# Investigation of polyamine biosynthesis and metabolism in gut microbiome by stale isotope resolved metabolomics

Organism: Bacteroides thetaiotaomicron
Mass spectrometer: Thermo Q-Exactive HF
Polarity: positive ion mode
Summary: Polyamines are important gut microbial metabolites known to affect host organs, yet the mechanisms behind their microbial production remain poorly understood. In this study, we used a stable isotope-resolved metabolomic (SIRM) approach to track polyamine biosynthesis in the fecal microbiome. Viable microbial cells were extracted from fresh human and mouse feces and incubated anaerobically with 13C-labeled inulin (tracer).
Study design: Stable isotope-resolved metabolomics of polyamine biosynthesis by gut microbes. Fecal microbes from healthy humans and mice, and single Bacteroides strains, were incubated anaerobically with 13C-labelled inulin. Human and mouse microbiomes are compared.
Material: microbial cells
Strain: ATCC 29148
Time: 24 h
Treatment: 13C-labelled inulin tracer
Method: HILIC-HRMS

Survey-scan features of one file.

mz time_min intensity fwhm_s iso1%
371.2285 2.20 2.8e5 21 -
228.1167 2.22 2.6e5 26 -
398.2033 2.22 2.5e5 14 -
233.1131 2.23 1.1e6 16 -
191.1025 2.23 1.0e6 18 -
231.0975 2.23 9.6e5 17 -
248.1240 2.23 6.3e5 18 -
218.1135 2.23 5.7e5 19 -
306.1448 2.23 4.3e5 11 -
293.1130 2.23 3.7e5 16 -
188.1110 2.23 3.7e5 16 -
221.1131 2.23 3.6e5 17 -
282.6358 2.23 2.9e5 13 -
170.1175 2.24 2.9e5 32 -
352.3207 2.25 3.1e5 13 -
149.0233 2.26 1.5e6 29 -
280.1387 2.26 7.9e5 19 -
242.1498 2.26 6.7e5 11 -
353.2658 2.26 6.0e5 20 27
260.1240 2.26 5.6e5 20 -
205.0863 2.26 4.5e5 12 -
209.0920 2.26 4.1e5 12 -
176.0375 2.26 4.0e5 14 -
192.1056 2.26 2.9e5 9 -
256.8502 2.26 2.7e5 17 -
234.1083 2.26 2.6e5 19 -
348.3105 2.28 3.1e6 12 17
243.1828 2.28 3.1e6 42 -
415.2111 2.28 2.0e6 22 -
331.2839 2.28 1.8e6 13 22
162.0760 2.28 1.7e6 18 -
359.3152 2.28 1.6e6 16 -
227.1136 2.28 1.5e6 25 -
144.0655 2.28 1.4e6 14 -
227.1389 2.28 1.4e6 11 12
262.1185 2.28 1.3e6 13 -
211.1077 2.28 1.3e6 15 -
124.0394 2.28 1.3e6 11 -
357.3359 2.28 7.4e5 21 24
84.0449 2.28 7.2e5 16 -
